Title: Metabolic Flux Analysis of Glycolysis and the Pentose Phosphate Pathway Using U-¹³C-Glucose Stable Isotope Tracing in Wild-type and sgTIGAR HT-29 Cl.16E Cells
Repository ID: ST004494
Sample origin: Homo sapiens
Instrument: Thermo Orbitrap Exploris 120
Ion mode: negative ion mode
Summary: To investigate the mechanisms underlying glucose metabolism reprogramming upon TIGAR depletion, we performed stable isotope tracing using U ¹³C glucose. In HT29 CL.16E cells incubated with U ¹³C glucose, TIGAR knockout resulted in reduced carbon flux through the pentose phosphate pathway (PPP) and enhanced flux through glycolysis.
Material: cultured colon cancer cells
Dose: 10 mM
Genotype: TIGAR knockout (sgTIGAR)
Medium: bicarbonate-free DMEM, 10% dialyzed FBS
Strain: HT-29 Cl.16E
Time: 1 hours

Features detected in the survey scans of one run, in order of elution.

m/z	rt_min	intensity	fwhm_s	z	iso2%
724.076	5.32	4.4e5	2	1	-
85.004	5.32	2.7e5	21	-	-
706.066	5.32	2.3e5	2	1	-
747.080	5.32	2.2e5	2	-	-
562.036	5.33	1.3e6	2	1	4
168.028	5.33	7.2e5	1	-	-
567.053	5.33	1.9e5	2	-	-
760.079	5.33	1.8e5	3	1	-
231.023	5.33	1.7e6	1	1	19
191.020	5.33	1.0e6	1	-	-
183.971	5.33	7.3e5	1	-	-
134.895	5.33	6.4e5	12	-	-
73.567	5.33	4.5e5	3	-	-
550.087	5.33	2.4e5	3	-	-
136.892	5.33	2.1e5	13	-	-
720.060	5.33	2.1e5	2	-	-
667.119	5.34	1.1e6	3	1	-
250.031	5.34	5.9e5	2	-	-
134.047	5.34	4.5e5	8	-	-
185.977	5.34	2.7e5	1	-	-
133.014	5.34	1.4e6	7	-	-
318.077	5.34	9.5e5	3	1	4
858.135	5.34	2.5e5	1	-	-
847.111	5.34	2.1e5	2	-	-
869.093	5.34	1.9e5	2	-	-
853.119	5.35	1.5e6	2	1	23
245.971	5.35	1.2e6	3	-	-
809.155	5.35	1.1e6	2	1	30
195.051	5.35	8.5e5	4	-	-
115.004	5.35	8.1e5	2	-	-
170.034	5.35	6.4e5	2	-	-
421.158	5.35	4.6e5	2	-	-
1022.153	5.35	4.4e5	2	1	45
184.971	5.35	4.0e5	3	-	-
836.154	5.35	3.3e5	2	1	-
139.981	5.35	2.9e5	2	-	-
194.997	5.35	2.6e5	2	-	-
169.031	5.35	2.3e5	2	-	-
1044.135	5.35	2.2e5	2	-	-
114.019	5.35	2.2e5	2	-	-
247.978	5.35	2.1e5	3	-	-
296.108	5.35	2.0e5	1	-	-
261.073	5.35	2.0e5	1	-	-
314.119	5.35	7.9e5	2	-	-
308.099	5.35	5.3e5	2	-	-
550.062	5.35	4.7e5	2	-	-
306.077	5.35	4.2e5	4	-	-
105.066	5.35	4.2e5	1	-	-
113.016	5.35	4.0e5	4	-	-
74.025	5.35	2.9e5	2	-	-
165.040	5.35	2.6e5	5	-	-
156.997	5.35	2.6e5	2	-	-
544.054	5.35	2.5e5	2	-	-
129.032	5.35	2.0e5	2	-	-
246.971	5.35	1.8e5	2	-	-
200.986	5.36	1.8e6	2	1	-
339.070	5.36	1.3e6	2	1	21
528.080	5.36	1.0e6	2	1	-
231.099	5.36	8.2e5	2	-	-
530.086	5.36	6.6e5	2	-	-
375.019	5.36	5.3e5	2	-	-
85.029	5.36	5.2e5	4	-	-
87.009	5.36	4.2e5	5	-	-
227.961	5.36	4.1e5	3	-	-
203.020	5.36	3.5e5	2	-	-
101.024	5.36	3.4e5	2	-	-
719.098	5.36	2.4e5	2	-	-
181.976	5.36	2.3e5	2	-	-
88.988	5.36	1.9e5	3	-	-
98.025	5.36	1.8e5	6	-	-
259.013	5.36	1.8e5	1	-	-
201.071	5.36	1.4e6	3	1	20
151.063	5.36	1.0e6	2	-	-
361.052	5.36	8.9e5	2	1	28
197.040	5.36	8.8e5	4	-	-
165.960	5.36	8.1e5	2	-	-
185.977	5.36	6.6e5	2	-	-
331.055	5.36	4.8e5	2	1	29
552.069	5.36	3.4e5	2	-	-
194.030	5.36	3.1e5	5	-	-
377.026	5.36	3.1e5	2	-	-
100.040	5.36	2.9e5	3	-	-
188.002	5.36	2.8e5	2	-	-
189.004	5.36	2.7e5	3	-	-
382.121	5.36	2.6e5	2	-	-
287.987	5.36	2.5e5	2	-	-
106.070	5.36	2.5e5	2	-	-
528.068	5.36	2.2e5	1	-	-
355.043	5.36	2.1e5	2	-	-
568.043	5.36	2.0e5	2	-	-
84.045	5.36	1.9e5	2	-	-
203.087	5.36	1.2e6	4	-	-
105.066	5.36	5.8e5	1	-	-
204.051	5.36	5.6e5	3	-	-
442.073	5.36	5.5e5	2	-	-
129.019	5.36	5.4e5	4	-	-
353.037	5.36	5.1e5	2	-	-
168.989	5.36	5.1e5	12	-	-
379.136	5.36	4.3e5	3	-	-
116.026	5.36	3.7e5	3	-	-
228.036	5.36	2.8e5	3	-	-
265.148	5.36	2.6e5	3	-	-
506.086	5.36	2.1e5	2	-	-
606.794	5.36	1.9e5	4	-	-
117.010	5.37	7.8e5	1	-	-
514.064	5.37	6.5e5	1	-	-
404.559	5.37	4.8e5	3	-	-
361.003	5.37	4.6e5	2	-	-
330.077	5.37	2.5e5	2	-	-
200.056	5.37	2.0e5	3	-	-
219.070	5.37	1.8e5	2	-	-
239.077	5.37	9.2e5	2	-	-
403.556	5.37	5.0e5	3	-	-
516.071	5.37	4.2e5	1	-	-
372.963	5.37	3.9e5	2	-	-
464.055	5.37	3.2e5	2	-	-
221.077	5.37	2.9e5	3	-	-
808.118	5.37	2.3e5	2	-	-
500.049	5.38	6.5e5	2	-	-
325.054	5.38	6.1e5	2	-	-
502.055	5.38	3.7e5	1	-	-
522.030	5.38	2.6e5	2	-	-
605.059	5.38	2.4e5	1	-	-
339.021	5.38	2.1e5	2	-	-
655.070	5.38	2.1e5	3	-	-
817.121	5.38	2.0e5	3	-	-
218.067	5.38	1.0e6	2	-	-
196.036	5.38	1.0e6	5	-	-
428.057	5.38	6.3e5	1	-	-
118.014	5.38	5.7e5	3	-	-
72.009	5.38	4.9e5	3	-	-
450.040	5.38	3.2e5	1	-	-
70.030	5.38	2.6e5	2	-	-
679.056	5.38	2.4e5	1	-	-
117.030	5.38	2.2e5	2	-	-
677.050	5.38	2.2e5	2	-	-
343.019	5.38	2.1e5	2	-	-
73.021	5.38	2.0e5	3	-	-
405.060	5.38	2.0e5	2	-	-
193.026	5.39	1.6e6	5	-	-
91.050	5.39	1.1e6	2	-	-
115.921	5.39	8.8e5	3	-	-
195.033	5.39	8.5e5	4	-	-
89.024	5.39	5.6e5	14	-	-
132.035	5.39	5.6e5	2	-	-
154.999	5.39	4.1e5	2	-	-
158.939	5.39	2.6e5	4	-	-
174.988	5.39	1.8e5	4	-	-
125.965	5.39	7.6e5	3	-	-
346.987	5.39	5.9e5	2	1	25
508.015	5.39	4.5e5	3	1	-
294.993	5.39	2.7e5	3	-	-
464.039	5.39	2.6e5	2	1	-
325.006	5.39	2.5e5	2	-	-
214.021	5.39	2.4e5	4	-	-
657.027	5.39	2.1e5	2	-	-
486.021	5.39	2.0e5	2	-	-
116.921	5.39	1.9e5	2	-	-
818.054	5.39	1.8e5	2	-	-
290.060	5.40	1.2e6	3	1	11
486.033	5.40	1.1e6	2	1	-
143.976	5.40	8.3e5	3	1	-
663.035	5.40	6.0e5	2	1	47
231.955	5.40	4.3e5	3	-	-
99.926	5.40	3.3e5	5	-	-
334.024	5.40	2.7e5	2	1	-
248.969	5.40	2.6e5	3	-	-
679.008	5.40	2.2e5	2	-	-
489.043	5.40	2.1e5	2	-	-
321.985	5.40	1.9e5	1	-	-
154.012	5.40	6.1e5	2	-	-
641.053	5.40	5.3e5	2	1	52
488.040	5.40	3.8e5	2	-	-
284.054	5.40	3.2e5	2	-	-
303.024	5.40	3.0e5	2	-	-
502.007	5.40	2.9e5	2	-	-
84.939	5.40	2.8e5	4	-	-
273.971	5.40	2.0e5	3	-	-
194.906	5.41	7.4e5	1	-	-
312.042	5.41	2.8e5	2	1	-
265.033	5.41	2.4e5	5	-	-
307.115	5.41	1.2e6	3	1	-
78.959	5.41	3.4e5	3	-	-
415.991	5.41	1.9e5	2	-	-
231.062	5.41	2.6e5	3	-	-
217.008	5.42	1.7e6	2	1	14
236.015	5.42	7.5e5	5	1	14
134.895	5.42	6.8e5	10	-	-
280.104	5.42	3.7e5	3	1	-
357.104	5.42	3.5e5	4	-	-
632.204	5.43	5.5e5	3	1	-
644.245	5.43	3.1e5	3	-	-
231.023	5.43	2.9e5	2	-	-
323.029	5.43	5.9e5	2	1	13
638.224	5.43	2.0e5	3	1	-
318.018	5.44	3.0e5	5	1	13
154.062	5.45	4.9e5	6	1	-
310.077	5.45	3.5e5	2	1	-
400.021	5.45	1.8e5	6	-	-
194.906	5.45	1.7e6	10	-	-
239.040	5.45	2.0e5	6	-	-
116.972	5.46	1.8e5	2	-	-
243.062	5.46	2.4e5	2	-	-
193.035	5.47	4.1e5	4	1	-
278.013	5.47	1.9e5	3	1	-
195.906	5.49	2.6e5	10	-	-
334.126	5.50	7.0e5	4	1	-
203.023	5.50	2.7e5	8	-	-
188.056	5.50	2.4e5	2	1	13
116.929	5.51	9.2e5	9	-	-
387.026	5.51	2.8e5	8	-	-
116.973	5.51	2.7e5	6	-	-
223.020	5.51	2.6e5	8	-	-
283.029	5.51	1.9e5	8	-	-
133.014	5.52	2.8e5	1	-	-
154.947	5.52	1.8e5	8	-	-
143.991	5.54	6.0e5	7	-	-
130.051	5.54	1.9e5	2	-	-
174.041	5.54	1.4e6	2	1	3
305.023	5.54	3.9e5	8	1	-
96.970	5.55	2.2e5	9	-	-
272.883	5.55	2.0e5	10	-	-
174.016	5.55	1.8e5	1	-	-
133.014	5.56	3.6e5	3	-	-
221.004	5.56	2.8e5	2	-	-
201.997	5.56	1.9e5	2	-	-
239.115	5.56	1.9e5	3	-	-
99.009	5.57	1.4e6	2	1	14
111.020	5.57	2.6e5	1	-	-
88.040	5.57	3.4e5	1	-	-
258.038	5.58	1.1e6	2	1	-
343.091	5.58	5.5e5	2	1	-
171.006	5.58	5.1e5	2	-	-
352.057	5.58	4.9e5	2	-	-
174.016	5.58	3.7e5	2	-	-
216.945	5.58	3.1e5	2	-	-
243.028	5.58	2.6e5	1	-	-
196.036	5.58	5.1e5	2	-	-
112.052	5.58	4.4e5	9	-	-
197.040	5.58	3.7e5	1	-	-
273.942	5.58	3.1e5	1	-	-
961.565	5.58	1.8e5	2	-	-
229.012	5.59	1.2e6	2	-	-
99.008	5.59	9.2e5	2	-	-
636.083	5.59	8.0e5	2	1	-
78.959	5.59	7.3e5	3	-	-
328.937	5.59	5.5e5	2	-	-
211.001	5.59	4.6e5	2	-	-
130.087	5.59	4.4e5	13	-	-
954.080	5.59	3.6e5	2	2	-
88.040	5.59	3.2e5	1	-	-
136.892	5.59	2.5e5	5	-	-
636.044	5.59	1.9e5	2	2	-
880.057	5.59	1.9e5	2	-	-
706.000	5.59	1.3e6	1	1	-
684.051	5.59	1.2e6	1	1	-
634.076	5.59	1.2e6	3	1	-
494.047	5.59	8.0e5	2	1	-
111.020	5.59	7.4e5	2	-	-
563.069	5.59	7.4e5	2	1	-
644.030	5.59	7.1e5	2	1	-
631.066	5.59	4.5e5	2	2	-
151.520	5.59	4.4e5	1	-	-
956.588	5.59	2.7e5	2	2	-
688.997	5.59	2.6e5	1	-	-
858.075	5.59	2.6e5	2	-	-
967.580	5.59	2.0e5	2	1	-
688.064	5.59	2.0e5	2	-	-
690.072	5.59	1.8e5	1	-	-
650.038	5.59	1.6e6	3	1	8
617.111	5.59	1.6e6	1	1	60
203.087	5.59	1.1e6	2	-	-
96.970	5.59	9.9e5	2	-	-
710.061	5.59	9.5e5	3	1	-
639.047	5.59	9.0e5	2	2	-
201.071	5.59	5.3e5	2	1	21
942.587	5.59	5.0e5	2	2	-
632.069	5.59	4.8e5	2	1	-
726.034	5.59	4.1e5	2	-	-
305.544	5.59	4.1e5	2	2	-
282.038	5.59	4.0e5	4	-	-
168.981	5.59	3.0e5	2	-	-
617.059	5.59	3.0e5	2	-	-
323.029	5.59	2.9e5	2	-	-
713.034	5.59	2.7e5	3	-	-
650.539	5.59	2.7e5	2	2	-
306.547	5.59	2.4e5	2	-	-
691.039	5.59	2.3e5	2	2	-
964.570	5.59	2.1e5	2	2	-
271.926	5.60	1.0e6	1	-	-
628.558	5.60	7.5e5	2	1	-
953.578	5.60	6.5e5	2	-	-
101.024	5.60	5.6e5	2	-	-
642.057	5.60	3.3e5	2	1	-
196.895	5.60	3.2e5	2	-	-
161.046	5.60	2.6e5	3	-	-
558.065	5.60	2.4e5	2	-	-
158.939	5.60	2.3e5	2	-	-
647.033	5.60	2.3e5	2	1	-
666.012	5.60	2.3e5	3	-	-
958.092	5.60	2.1e5	2	-	-
116.026	5.60	2.0e5	2	-	-
180.900	5.60	1.8e5	2	-	-
823.046	5.60	1.8e5	2	-	-
653.047	5.60	1.8e5	2	-	-
111.009	5.60	1.6e6	2	1	-
732.041	5.60	9.6e5	4	1	-
89.024	5.60	5.7e5	4	-	-
197.040	5.60	4.6e5	1	-	-
748.015	5.60	4.3e5	3	-	-
195.033	5.60	3.9e5	2	-	-
172.001	5.60	3.5e5	2	-	-
699.026	5.60	2.6e5	2	-	-
173.009	5.60	2.3e5	2	-	-
160.025	5.60	1.9e5	2	-	-
231.062	5.61	1.2e6	1	1	-
167.046	5.61	3.4e5	1	-	-
814.045	5.61	2.9e5	4	-	-
145.014	5.61	2.7e5	2	-	-
366.991	5.61	2.2e5	6	-	-
217.047	5.61	1.9e5	2	-	-
194.906	5.62	1.4e6	2	-	-
146.966	5.62	7.9e5	1	-	-
272.883	5.62	2.2e5	2	-	-
444.028	5.63	2.0e5	4	-	-
300.049	5.63	1.2e6	3	1	10
196.036	5.63	4.0e5	1	-	-
379.086	5.63	3.2e5	3	2	-
195.033	5.63	2.9e5	1	-	-
336.030	5.63	2.2e5	3	-	-
403.039	5.63	2.0e5	3	-	-
133.014	5.64	1.8e6	1	1	7
396.038	5.64	6.4e5	2	-	-
422.046	5.64	5.9e5	3	-	-
391.022	5.64	4.4e5	2	-	-
417.029	5.64	3.4e5	3	-	-
88.040	5.64	3.1e5	3	-	-
759.179	5.64	2.5e5	3	1	-
416.983	5.64	2.2e5	2	-	-
491.069	5.64	2.1e5	1	-	-
314.042	5.64	2.1e5	2	-	-
654.095	5.64	1.4e6	2	1	14
635.122	5.64	8.8e5	1	-	-
636.126	5.64	8.5e5	1	-	-
196.036	5.64	8.1e5	1	-	-
197.040	5.64	7.3e5	1	-	-
649.078	5.64	5.1e5	2	1	13
630.106	5.64	5.0e5	1	-	-
70.235	5.64	4.5e5	1	-	-
112.012	5.64	4.3e5	1	-	-
631.109	5.64	3.9e5	2	-	-
319.058	5.64	3.5e5	2	-	-
70.793	5.64	3.5e5	1	-	-
116.026	5.64	3.3e5	1	-	-
140.987	5.64	3.1e5	2	-	-
115.022	5.64	3.1e5	2	-	-
87.009	5.64	2.9e5	2	-	-
113.016	5.64	2.8e5	2	-	-
698.058	5.64	2.4e5	2	1	28
415.992	5.64	2.0e5	1	-	-
74.025	5.64	2.0e5	2	-	-
415.980	5.64	2.0e5	1	-	-
657.105	5.64	1.9e5	2	-	-
356.017	5.64	1.8e5	3	-	-
335.026	5.64	1.6e6	3	-	-
129.019	5.64	1.1e6	1	-	-
659.111	5.64	1.0e6	2	1	15
195.033	5.64	7.4e5	1	-	-
676.077	5.64	6.3e5	2	1	13
681.094	5.64	4.3e5	2	1	-
173.009	5.64	4.1e5	1	-	-
168.981	5.64	3.5e5	2	-	-
995.144	5.64	3.1e5	2	1	19
75.009	5.64	3.1e5	2	-	-
114.019	5.64	2.9e5	2	-	-
342.072	5.64	2.2e5	2	-	-
131.035	5.64	2.2e5	2	-	-
973.163	5.64	2.1e5	2	1	33
138.980	5.64	2.0e5	2	-	-
553.097	5.64	1.9e5	1	-	-
990.128	5.64	1.9e5	2	1	55
703.076	5.64	1.9e5	2	-	-
504.049	5.64	1.8e5	4	-	-
548.080	5.64	1.8e5	1	-	-
220.084	5.64	1.8e5	2	-	-
174.041	5.65	1.5e6	1	1	19
89.024	5.65	7.9e5	4	-	-
128.035	5.65	7.4e5	2	-	-
115.004	5.65	5.7e5	2	-	-
156.030	5.65	3.6e5	2	-	-
168.043	5.66	8.7e5	1	-	-
251.004	5.66	2.2e5	2	-	-
83.025	5.66	1.8e5	18	-	-
85.029	5.66	6.1e5	2	1	-
232.007	5.66	3.6e5	2	-	-
103.040	5.66	3.1e5	1	-	-
243.099	5.66	2.1e5	2	-	-
143.991	5.67	1.9e5	1	-	-
250.046	5.67	2.0e5	2	-	-
415.062	5.68	2.6e5	1	-	-
